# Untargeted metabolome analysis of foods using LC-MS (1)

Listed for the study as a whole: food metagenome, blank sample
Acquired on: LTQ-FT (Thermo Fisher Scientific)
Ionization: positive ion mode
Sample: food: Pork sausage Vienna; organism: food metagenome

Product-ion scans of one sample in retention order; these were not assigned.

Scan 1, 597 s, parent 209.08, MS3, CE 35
strong (>30%): 180.0280
medium (5-30%): 192.0611 181.1545 109.9496 153.8626
weak (<5%): 152.0662

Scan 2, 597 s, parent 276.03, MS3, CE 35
strong (>30%): 267.1142
medium (5-30%): 195.0108 185.9506 267.7681
weak (<5%): 145.1427

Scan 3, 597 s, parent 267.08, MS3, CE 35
strong (>30%): 186.1501
medium (5-30%): 258.2823 144.7521 153.0086 162.7771 177.0389
weak (<5%): 156.0101 227.1656 126.9676 97.0465 249.2942 109.0590 98.8130

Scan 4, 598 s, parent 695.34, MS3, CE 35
strong (>30%): 677.2560 335.3090 305.2020
medium (5-30%): 659.1512 353.1578 533.4078 210.0848 371.1990
weak (<5%): 289.3658 198.1132 641.4821 515.4283 479.1540 593.1868 497.2408 369.1832 558.2408 454.6081 467.1880 443.3255 259.1740

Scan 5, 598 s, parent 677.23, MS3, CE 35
strong (>30%): 335.2441 305.0861
medium (5-30%): 353.0775 659.3811 317.2042 515.4933 641.3311 198.1348 342.3201 497.4473
weak (<5%): 271.1013 633.1568 299.0828 629.0945 289.0151 248.2414 287.2388 220.1888

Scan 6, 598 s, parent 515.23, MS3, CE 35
strong (>30%): 335.2224 305.2062 497.3242
medium (5-30%): 353.1775 317.4197
weak (<5%): 210.1401 479.1759 149.8715 198.3241 167.9935 318.0783 162.1412 299.1828 307.1081 449.2605 461.3812

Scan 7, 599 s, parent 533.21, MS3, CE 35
strong (>30%): 305.2190 515.1492 335.1760
medium (5-30%): 497.3452 353.1894 227.1518 371.0888
weak (<5%): 198.1084 317.0934 479.3069 461.5705 192.1413

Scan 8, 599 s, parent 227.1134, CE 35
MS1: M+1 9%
strong (>30%): 210.0398 209.0820
medium (5-30%): 179.9798 137.9396 156.0738 109.9861
weak (<5%): 192.0928 181.0533 198.1175

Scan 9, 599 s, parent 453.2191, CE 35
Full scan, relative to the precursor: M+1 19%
strong (>30%): 227.1430
medium (5-30%): 210.0697
weak (<5%): 209.2375

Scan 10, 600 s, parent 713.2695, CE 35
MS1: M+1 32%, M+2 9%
strong (>30%): 677.3292 695.2632 335.2137 305.1426
weak (<5%): 515.2917 533.3263 227.2566 353.1492 659.2938 371.1960 289.0688 317.0791 623.4063 210.0974

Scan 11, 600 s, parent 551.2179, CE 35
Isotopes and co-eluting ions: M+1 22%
strong (>30%): 515.3054 533.2094 335.1760 305.2249
medium (5-30%): 497.3530
weak (<5%): 353.2224 227.1549 317.2374 210.1208 389.2144 198.0687

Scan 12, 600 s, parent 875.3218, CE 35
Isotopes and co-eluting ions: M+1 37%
strong (>30%): 857.3951 839.4051
medium (5-30%): 305.1958 335.2886
weak (<5%): 821.3939 695.2714 389.2618 353.2387 533.6427 317.1426

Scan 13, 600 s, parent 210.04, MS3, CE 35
strong (>30%): 191.9622 163.9805
medium (5-30%): 109.8820 137.9683
weak (<5%): 94.9246

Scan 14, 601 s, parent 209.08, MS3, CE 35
strong (>30%): 180.0792 181.1359
medium (5-30%): 192.0473 152.0882 110.0397
weak (<5%): 153.9318 164.0672

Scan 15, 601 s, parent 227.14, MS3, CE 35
strong (>30%): 210.0271 209.0666
medium (5-30%): 180.0748 137.8079 155.9906 110.0406
weak (<5%): 191.9487 197.6488 198.3235

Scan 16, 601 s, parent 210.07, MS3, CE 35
strong (>30%): 191.9180 164.0716
medium (5-30%): 105.6451 109.9133 137.9501

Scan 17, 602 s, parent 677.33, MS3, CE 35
strong (>30%): 335.1699 305.1783
medium (5-30%): 353.1473 317.2830 659.4586 237.2284 597.6417
weak (<5%): 515.5460 497.2832 479.2340 232.5824 210.2206 191.2525 359.4566 289.0859 248.2614 273.3028 419.4066 293.1979

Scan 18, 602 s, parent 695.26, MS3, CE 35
strong (>30%): 335.2826 677.3074 305.2305
medium (5-30%): 317.2767 371.2510 617.6572 227.2629 497.4082 533.3232
weak (<5%): 659.3018 678.0253 202.1426 270.9801 210.0010 281.6404 204.7068

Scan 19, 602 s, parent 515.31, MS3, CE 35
strong (>30%): 335.1699 305.2123 497.2899
medium (5-30%): 353.1606 209.9881 317.1295
weak (<5%): 479.3618 271.3253 299.3278 167.9743

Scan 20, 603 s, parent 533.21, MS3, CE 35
strong (>30%): 335.2339 515.2740 305.2317
medium (5-30%): 497.2862 353.0701 227.1152 479.4390
weak (<5%): 293.2545 461.4931 180.0370 321.4354 317.5052

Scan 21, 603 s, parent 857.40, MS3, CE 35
strong (>30%): 839.2532 305.1807 335.1926
medium (5-30%): 695.3872 533.3764 659.5596
weak (<5%): 705.1932 719.8452 461.5085 677.2046 821.5599 353.3894 551.3215

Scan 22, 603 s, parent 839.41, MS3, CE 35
strong (>30%): 335.2224 305.1592
medium (5-30%): 497.0963 821.4371 352.9603 317.1001 803.7287 820.6435 358.4362 649.9656
weak (<5%): 677.4369 514.9605

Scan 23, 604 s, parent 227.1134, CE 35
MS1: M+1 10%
strong (>30%): 209.9968 209.0656
medium (5-30%): 180.0353 137.9550 109.9487 156.1293
weak (<5%): 192.0514 181.1481

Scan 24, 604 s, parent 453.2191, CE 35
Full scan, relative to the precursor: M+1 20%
strong (>30%): 227.0762
medium (5-30%): 210.1096
weak (<5%): 209.2552 164.1398

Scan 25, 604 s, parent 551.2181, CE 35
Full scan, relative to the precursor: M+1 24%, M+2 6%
strong (>30%): 515.3109 533.3224 335.1577 305.1210
medium (5-30%): 497.2347 227.1670
weak (<5%): 317.1760 353.2397 371.4562 414.2097 528.3732 325.2048

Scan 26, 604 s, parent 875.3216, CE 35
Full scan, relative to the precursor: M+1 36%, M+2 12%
strong (>30%): 857.3885 839.2917 335.1755
medium (5-30%): 305.1909
weak (<5%): 515.2248 821.2420 353.3174 713.3554 695.2872 533.4362 317.1425 497.5304 271.2325 289.2704 389.3978

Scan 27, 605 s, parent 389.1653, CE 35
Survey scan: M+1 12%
strong (>30%): 371.1369 335.1694 305.1218 353.1955
weak (<5%): 227.1804 317.1377

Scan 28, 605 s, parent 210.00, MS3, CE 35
strong (>30%): 191.9895 163.9919
medium (5-30%): 110.0230 137.9503

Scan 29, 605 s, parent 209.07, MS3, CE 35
strong (>30%): 180.0116
medium (5-30%): 180.9966 192.0091 154.0170
weak (<5%): 110.0270 152.1667 164.2887

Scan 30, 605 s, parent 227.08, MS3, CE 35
strong (>30%): 210.0173
medium (5-30%): 209.0248 180.0413 137.7991 156.0429 109.9184
weak (<5%): 181.0515 198.0805

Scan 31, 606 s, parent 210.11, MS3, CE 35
strong (>30%): 192.0581 164.0548
medium (5-30%): 109.9614
weak (<5%): 137.5966 148.0053

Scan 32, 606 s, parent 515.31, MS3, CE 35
strong (>30%): 335.2291 305.1369
medium (5-30%): 497.2981 353.2064 317.1351 210.0983
weak (<5%): 299.1180 168.0519 271.0745 156.0305 287.0353 443.5051 198.1975 179.9738

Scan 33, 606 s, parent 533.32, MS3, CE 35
strong (>30%): 515.2614 335.2700 305.1805
medium (5-30%): 497.3481 353.2224 317.2008
weak (<5%): 479.3193 396.6508 467.3022 289.0361 271.2391 227.1851

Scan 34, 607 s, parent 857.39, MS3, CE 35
strong (>30%): 305.1315 839.1317 335.1553
medium (5-30%): 695.4032 677.3254 287.0866 821.4547 761.7136 779.5159 497.1926
weak (<5%): 839.7646 271.9232 478.9343 371.3807

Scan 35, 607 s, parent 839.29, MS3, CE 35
strong (>30%): 335.0783 821.2842
medium (5-30%): 305.1146 317.3523 497.1380 659.4055 461.6052 684.1408 515.0715
weak (<5%): 278.4641 298.8849 677.2214

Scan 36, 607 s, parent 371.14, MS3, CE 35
strong (>30%): 305.0785 335.1630 353.1581
weak (<5%): 227.0593 305.7273

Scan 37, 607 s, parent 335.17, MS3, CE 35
strong (>30%): 317.1128 198.1154 271.2213 210.0701
medium (5-30%): 179.9869 289.1907 299.1483 155.9448 163.9715
weak (<5%): 109.9476 248.0893 152.1777 255.2629 237.2183 162.0618 231.1679 305.0763 246.3260 220.0215 137.8954 253.1164 192.0114

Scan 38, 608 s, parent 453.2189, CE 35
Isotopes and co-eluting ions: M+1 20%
strong (>30%): 227.0429
medium (5-30%): 210.0395
weak (<5%): 209.0853 179.9565

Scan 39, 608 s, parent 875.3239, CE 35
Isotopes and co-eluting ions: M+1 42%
strong (>30%): 857.3677 839.3094 335.1420
medium (5-30%): 305.0952 821.3519
weak (<5%): 317.2585 677.3194 353.2632 695.4758 271.0477 497.2501 515.3110 659.5314 533.2880 551.4266

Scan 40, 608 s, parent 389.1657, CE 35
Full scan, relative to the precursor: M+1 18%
strong (>30%): 371.1562 353.1013 305.1263 335.1747
weak (<5%): 227.1581 317.2027
